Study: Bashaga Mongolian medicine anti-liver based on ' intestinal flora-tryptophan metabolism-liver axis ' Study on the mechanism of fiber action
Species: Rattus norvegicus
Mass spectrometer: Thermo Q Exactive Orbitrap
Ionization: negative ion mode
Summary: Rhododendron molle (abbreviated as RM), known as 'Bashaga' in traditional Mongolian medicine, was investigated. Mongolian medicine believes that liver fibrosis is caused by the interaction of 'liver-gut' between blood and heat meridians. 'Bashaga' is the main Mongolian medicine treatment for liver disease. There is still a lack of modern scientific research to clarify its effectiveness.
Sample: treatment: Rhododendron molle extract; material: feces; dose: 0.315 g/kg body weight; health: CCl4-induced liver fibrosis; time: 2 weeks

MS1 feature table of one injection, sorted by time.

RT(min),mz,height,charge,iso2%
7.14,509.2894,5.0e5,-,-
7.14,642.4663,3.5e5,-,-
7.18,821.5332,6.1e5,-,-
7.18,187.9406,4.1e5,-,-
7.18,325.1836,3.7e5,-,-
7.18,873.5460,3.3e5,-,-
7.18,507.2779,2.5e5,-,-
7.18,553.3168,2.1e5,-,-
7.18,311.1686,2.0e5,-,-
7.18,371.1888,1.9e5,-,-
7.18,356.0471,1.8e5,-,-
7.21,489.2149,6.2e5,-,-
7.21,501.3221,5.2e5,-,-
7.21,160.0238,5.1e5,-,-
7.21,883.5012,4.6e5,1,52
7.21,231.9307,3.1e5,-,-
7.21,529.2841,1.6e5,-,-
7.25,875.6025,4.6e5,-,-
7.25,513.2875,3.6e5,-,-
7.28,489.1945,6.3e5,1,-
7.28,132.8665,5.6e5,-,-
7.28,135.9697,5.2e5,-,-
7.28,134.8636,4.4e5,-,-
7.28,508.1997,4.3e5,-,-
7.28,544.1754,3.5e5,-,-
7.28,539.2157,3.2e5,-,-
7.28,164.8350,3.1e5,-,-
7.28,588.3298,2.8e5,-,-
7.28,197.8889,2.2e5,-,-
7.28,434.0528,1.5e5,-,-
7.28,479.2469,1.5e5,-,-
7.32,516.1497,6.4e5,-,-
7.32,457.2567,4.8e5,-,-
7.32,479.3738,4.0e5,1,-
7.32,518.1462,3.8e5,-,-
7.32,191.8542,2.7e5,-,-
7.32,559.1969,2.1e5,-,-
7.32,527.2598,2.0e5,1,-
7.32,521.2420,1.9e5,-,-
7.32,573.1960,1.8e5,-,-
7.32,139.8715,1.5e5,-,-
7.32,445.2951,1.2e5,-,-
7.32,185.8647,1.2e5,-,-
7.32,543.3726,9.9e4,-,-
7.32,510.2918,9.4e4,-,-
7.32,825.6236,9.2e4,-,-
7.32,159.8775,8.9e4,-,-
7.32,328.0519,6.5e4,-,-
7.35,212.8839,2.0e5,-,-
7.35,475.3429,1.8e5,-,-
7.35,163.9277,1.4e5,-,-
7.35,423.2744,9.7e4,-,-
7.35,543.1680,7.7e4,-,-
7.35,500.3124,7.1e4,-,-
7.35,224.8030,5.6e4,-,-
7.35,622.1916,5.4e4,-,-
7.39,453.2817,4.3e5,-,-
7.39,293.2119,1.1e5,-,-
7.39,393.2666,9.7e4,-,-
7.39,171.0189,9.4e4,-,-
7.39,216.0125,9.2e4,-,-
7.39,225.9260,8.4e4,-,-
7.39,496.3361,8.1e4,-,-
7.39,639.4465,7.6e4,-,-
7.39,517.2623,7.5e4,-,-
7.39,498.2970,5.0e4,-,-
7.39,495.3148,3.6e4,-,-
7.42,934.6228,4.6e5,-,-
7.42,620.1504,3.9e5,-,-
7.42,309.2067,3.4e5,1,-
7.42,458.3363,2.8e5,-,-
7.42,439.2847,2.3e5,-,-
7.42,591.2912,2.3e5,-,-
7.42,174.9550,2.3e5,-,-
7.42,463.3437,2.2e5,1,-
7.42,455.2470,2.1e5,-,-
7.42,441.3009,2.1e5,-,-
7.42,845.5915,1.6e5,-,-
7.42,869.5901,1.6e5,-,-
7.42,104.9266,1.2e5,-,-
7.42,511.3625,1.2e5,-,-
7.42,309.1705,1.1e5,-,-
7.42,567.3895,9.4e4,-,-
7.42,229.1803,8.5e4,-,-
7.42,537.3433,8.4e4,-,-
7.42,584.1902,8.3e4,-,-
7.42,473.2905,8.1e4,-,-
7.42,195.1381,7.8e4,-,-
7.42,159.8856,6.6e4,-,-
7.46,581.1884,4.1e5,1,-
7.46,574.2155,4.0e5,-,-
7.46,618.2357,3.3e5,-,-
7.46,639.2218,2.4e5,-,-
7.46,640.2208,2.4e5,-,-
7.46,669.2337,2.3e5,-,-
7.46,293.2484,2.0e5,-,-
7.46,551.3043,1.9e5,1,-
7.46,643.1765,1.8e5,1,80
7.46,584.2434,1.6e5,-,-
7.46,601.4680,1.4e5,-,-
7.46,591.2167,1.3e5,-,-
7.46,431.2795,9.5e4,-,-
7.46,239.1284,7.3e4,-,-
7.46,613.3776,7.1e4,-,-
7.46,605.2416,6.9e4,-,-
7.46,225.1490,6.8e4,-,-
7.46,505.2988,3.9e4,-,-
7.50,479.3373,4.3e5,-,-
7.50,379.2851,3.6e5,-,-
7.50,448.3144,1.2e5,-,-
7.50,433.2959,1.2e5,-,-
7.50,337.2382,1.1e5,-,-
7.50,543.3350,5.6e4,-,-
7.50,567.2964,4.9e4,-,-
7.50,190.0137,3.8e4,-,-
7.53,124.8899,4.8e5,-,-
7.53,557.3199,2.4e5,-,-
7.53,457.2967,1.6e5,-,-
7.53,423.2962,1.5e5,-,-
7.53,209.9483,1.5e5,-,-
7.53,461.2893,1.3e5,-,-
7.53,476.3458,6.8e4,-,-
7.53,491.3013,6.2e4,-,-
7.53,625.4675,6.1e4,-,-
7.57,257.8189,1.5e5,-,-
7.57,255.8218,1.5e5,-,-
7.57,241.1804,9.2e4,-,-
7.57,259.8160,6.7e4,-,-
7.57,653.3724,6.3e4,-,-
7.57,504.3408,5.3e4,-,-
7.57,579.2623,4.8e4,-,-
7.60,469.2954,4.5e5,1,-
7.60,170.8830,4.4e5,-,-
7.60,224.9082,4.3e5,-,-
7.60,186.8967,4.3e5,-,-
7.60,149.9119,3.0e5,-,-
7.60,224.8263,2.9e5,-,-
7.60,103.9188,2.3e5,-,-
7.60,239.9031,2.2e5,-,-
7.60,277.1441,2.2e5,-,-
7.60,402.2679,2.0e5,-,-
7.60,525.3243,1.8e5,-,-
7.60,449.1633,1.7e5,-,-
7.60,471.3468,1.4e5,-,-
7.60,193.9098,1.4e5,-,-
7.60,291.1600,1.3e5,-,-
7.60,527.3040,1.2e5,-,-
7.60,529.3157,1.1e5,-,-
7.60,307.8557,1.0e5,-,-
7.60,449.2910,9.4e4,-,-
7.60,166.8906,9.3e4,-,-
7.60,341.2693,7.3e4,-,-
7.60,178.9149,6.8e4,-,-
7.60,144.9420,6.5e4,-,-
7.60,621.3993,5.2e4,-,-
7.60,297.8267,4.8e4,-,-
7.60,533.2572,4.6e4,-,-
7.60,142.8673,4.3e4,-,-
7.60,493.2620,4.2e4,-,-
7.60,226.8006,3.5e4,-,-
7.60,507.3142,3.4e4,-,-
7.60,329.0279,2.9e4,-,-
7.64,552.2027,6.1e5,-,-
7.64,477.3581,5.5e5,1,-
7.64,520.2649,5.4e5,-,-
7.64,371.1524,4.4e5,-,-
7.64,396.0922,4.2e5,1,60
7.64,347.2224,3.7e5,-,-
7.64,213.9159,3.4e5,-,-
7.64,537.2549,2.6e5,-,-
7.64,207.9178,2.6e5,-,-
7.64,201.8012,2.0e5,-,-
7.64,188.8938,1.6e5,-,-
7.64,481.2625,1.6e5,1,-
7.64,502.2939,1.5e5,1,-
7.64,432.0689,1.3e5,-,-
7.64,354.1501,1.2e5,-,-
7.64,423.1113,1.1e5,-,-
7.64,525.2890,1.1e5,-,-
7.64,622.3353,1.0e5,-,-
7.64,492.3410,1.0e5,-,-
7.64,193.8147,9.5e4,-,-
7.64,390.1269,8.7e4,-,-
7.64,405.2644,7.3e4,-,-
7.64,362.8751,6.0e4,-,-
7.64,534.0724,5.8e4,-,-
7.64,188.9322,5.7e4,-,-
7.64,647.3603,5.6e4,-,-
7.64,407.2797,5.5e4,-,-
7.64,705.4331,3.8e4,-,-
7.64,549.2882,3.7e4,-,-
7.64,335.2225,3.5e4,-,-
7.68,333.2045,3.1e5,-,-
7.68,564.3321,2.5e5,1,-
7.68,699.3799,1.6e5,1,-
7.68,573.3792,1.5e5,-,-
7.68,453.3217,1.3e5,-,-
7.68,411.1472,1.3e5,-,-
7.68,389.2363,5.1e4,-,-
7.68,606.2704,5.0e4,-,-
7.68,545.3465,4.6e4,-,-
7.68,525.3792,3.9e4,-,-
7.71,587.3218,2.6e5,-,-
7.71,431.3163,2.0e5,1,-
7.71,725.3955,1.6e5,-,-
7.71,519.2417,1.2e5,-,-
7.71,191.9453,7.8e4,-,-
7.71,535.3632,7.1e4,-,-
7.71,476.3098,5.1e4,-,-
7.71,341.1953,4.7e4,-,-
7.71,208.9357,3.5e4,-,-
7.75,580.3271,2.9e5,1,-
7.75,279.2325,2.9e5,-,-
7.75,222.8292,2.8e5,-,-
7.75,323.2224,2.3e5,-,-
7.75,493.3167,1.5e5,1,-
7.75,445.3321,1.0e5,-,-
7.75,226.8234,8.5e4,-,-
7.75,569.4049,6.1e4,-,-
7.75,207.1018,3.2e4,-,-
7.75,435.3108,3.1e4,-,-
7.79,478.2935,5.5e5,-,-
7.79,339.2143,1.5e5,-,-
7.79,590.3461,1.3e5,-,-
7.79,815.5781,1.2e5,1,-
7.79,178.8330,1.1e5,-,-
7.79,406.1210,1.1e5,-,-
7.79,887.6184,8.7e4,-,-
7.79,416.1499,6.9e4,-,-
7.79,433.1400,5.4e4,-,-
7.79,388.1426,5.3e4,-,-
7.79,332.1735,4.0e4,-,-
7.79,198.8076,3.9e4,-,-
7.79,637.4306,3.0e4,-,-
7.82,530.3015,4.9e5,-,-
7.82,612.2599,4.0e5,1,-
7.82,351.2538,3.7e5,1,-
7.82,640.2551,2.3e5,-,-
7.82,686.2597,1.8e5,-,-
7.82,447.3477,1.6e5,-,-
7.82,532.2979,1.3e5,-,-
7.82,827.4392,9.2e4,-,-
7.82,176.8359,9.2e4,-,-
7.82,508.3555,7.2e4,-,-
7.82,536.1129,7.1e4,-,-
7.82,136.9085,6.9e4,-,-
7.82,534.1161,6.9e4,-,-
7.82,255.2323,6.7e4,-,-
7.82,308.8636,5.2e4,-,-
7.82,155.8959,4.5e4,-,-
7.82,111.0186,4.1e4,-,-
7.82,251.8455,3.5e4,-,-
7.82,365.2695,3.2e4,-,-
7.82,353.8486,2.9e4,-,-
7.86,499.2732,5.1e5,1,-
7.86,291.1964,3.4e5,-,-
7.86,434.0707,2.7e5,-,-
7.86,439.2847,2.1e5,-,-
7.86,315.2540,1.7e5,-,-
7.86,505.3163,8.7e4,-,-
7.86,460.2762,5.6e4,-,-
7.86,170.8698,3.7e4,-,-
7.86,523.2725,3.5e4,-,-
7.89,453.3009,5.7e5,1,-
7.89,436.0680,1.3e5,-,-
7.89,123.9007,7.1e4,-,-
7.89,241.8925,3.3e4,-,-
7.89,129.0544,3.2e4,-,-
7.93,623.3244,3.4e5,1,-
7.93,507.3321,2.7e5,1,-
7.93,493.2997,1.2e5,-,-
7.93,361.2592,1.0e5,-,-
7.93,427.2509,1.0e5,-,-
7.93,463.3789,9.4e4,-,-
7.93,524.3146,8.2e4,-,-
7.93,500.3127,7.0e4,-,-
7.93,659.5093,6.5e4,-,-
7.93,217.8650,6.3e4,-,-
7.93,246.8639,3.6e4,-,-
7.93,247.8984,3.3e4,-,-
7.93,343.2281,3.2e4,-,-
7.97,517.3145,4.4e5,1,-
7.97,549.2520,3.8e5,-,-
7.97,512.3229,3.4e5,-,-
7.97,548.3412,2.6e5,-,-
7.97,698.9096,2.3e5,1,35
7.97,240.9016,2.2e5,-,-
7.97,534.3052,1.5e5,-,-
7.97,495.2781,1.1e5,-,-
7.97,343.2489,1.0e5,-,-
7.97,535.3090,1.0e5,-,-
7.97,180.8986,9.5e4,-,-
7.97,324.8458,8.1e4,-,-
7.97,420.0923,6.6e4,-,-
7.97,532.9249,6.5e4,-,-
7.97,598.2984,6.4e4,-,-
7.97,356.0468,5.9e4,-,-
7.97,621.4361,5.7e4,-,-
7.97,225.8969,5.6e4,-,-
7.97,507.2777,5.3e4,-,-
7.97,425.2908,4.9e4,-,-
7.97,537.3784,4.4e4,-,-
7.97,441.3004,3.4e4,-,-
8.00,429.2970,6.4e5,1,-
8.00,102.9474,2.2e5,-,-
8.00,557.4418,1.7e5,-,-
8.00,488.2649,1.3e5,-,-
8.00,551.3011,9.5e4,-,-
8.00,461.2731,8.5e4,-,-
8.00,950.5803,7.6e4,1,-
8.00,465.3211,6.5e4,-,-
8.00,242.8871,5.0e4,-,-
8.00,483.2731,4.3e4,-,-
8.04,501.3218,6.0e5,1,-
8.04,433.3320,5.7e5,1,-
8.04,616.1575,5.2e5,1,103
8.04,601.2465,5.0e5,1,23
8.04,576.3325,4.1e5,-,-
8.04,469.3320,3.9e5,-,-
8.04,540.3535,1.9e5,1,-
8.04,540.2954,1.7e5,-,-
8.04,555.2413,1.6e5,1,-
8.04,618.2357,1.6e5,-,-
8.04,574.2150,1.3e5,-,-
8.04,669.2336,1.2e5,-,-
8.04,637.2273,1.2e5,-,-
8.04,635.2261,1.2e5,-,-
8.04,565.2831,1.2e5,-,-
8.04,605.3143,1.0e5,-,-
8.04,546.2811,1.0e5,-,-
8.04,578.2184,9.2e4,-,-
8.04,521.3300,7.7e4,-,-
8.04,563.2706,7.2e4,-,-
8.04,217.8772,3.4e4,-,-
8.04,605.2423,3.1e4,-,-
8.08,405.3006,5.1e5,-,-
8.08,467.2776,2.9e5,1,-
8.08,725.3953,1.7e5,-,-
8.08,489.3221,1.5e5,-,-
8.08,591.2906,1.1e5,-,-
8.08,542.3695,7.5e4,-,-
8.08,459.3484,4.4e4,-,-
8.08,259.8774,3.8e4,-,-
8.08,519.3128,3.5e4,-,-
8.08,228.9043,3.4e4,-,-
8.11,587.3582,3.8e5,1,-
8.11,536.2080,2.4e5,-,-
8.11,221.1541,2.3e5,-,-
8.11,353.2694,2.2e5,1,-
8.11,504.2704,2.0e5,-,-
8.11,289.1807,2.0e5,-,-
8.11,521.2603,1.3e5,-,-
8.11,219.8447,1.3e5,-,-
8.11,443.3157,1.0e5,-,-
8.11,215.8679,9.7e4,-,-
8.11,593.3149,9.0e4,-,-
8.11,639.3951,8.3e4,-,-
8.11,127.8690,7.8e4,-,-
8.11,472.8333,3.9e4,-,-
8.15,493.3534,1.4e5,1,-
8.15,683.3843,1.2e5,-,-
8.15,448.3508,5.1e4,-,-
8.15,605.2757,3.4e4,-,-
8.18,461.3270,6.1e5,1,-
8.18,451.3429,3.0e5,-,-
8.18,418.2627,2.6e5,-,-
8.18,469.2954,2.4e5,-,-
8.18,489.3582,2.0e5,1,-
8.18,623.4518,1.5e5,-,-
8.18,412.3511,1.1e5,-,-
8.18,582.1964,1.1e5,-,-
8.18,514.3380,1.1e5,-,-
8.18,182.9183,8.8e4,-,-
8.18,485.2902,8.7e4,-,-
8.18,609.2133,6.2e4,-,-
8.18,529.3171,3.9e4,-,-
8.18,116.9313,3.0e4,-,-
8.22,583.3356,4.9e5,1,-
8.22,243.1961,4.8e5,-,-
8.22,445.3318,2.8e5,1,-
8.22,361.2380,2.2e5,-,-
8.22,818.5928,1.9e5,-,-
8.22,506.3236,1.8e5,-,-
8.22,503.3375,1.7e5,-,-
8.22,634.3325,1.5e5,-,-
8.22,556.3171,1.3e5,-,-
8.22,341.2150,1.3e5,-,-
8.22,385.2365,1.3e5,-,-
8.22,419.2799,1.2e5,-,-
8.22,638.2758,1.2e5,1,-
8.22,506.3563,7.0e4,-,-
8.22,724.9087,6.3e4,-,-
8.22,515.3037,6.2e4,-,-
8.22,619.4203,5.9e4,-,-
8.22,377.2706,5.5e4,-,-
8.22,234.8553,4.9e4,-,-
8.26,143.8639,6.4e5,-,-
8.26,373.2379,6.2e5,1,-
8.26,437.3115,3.3e5,1,-
8.26,465.1557,2.4e5,1,-
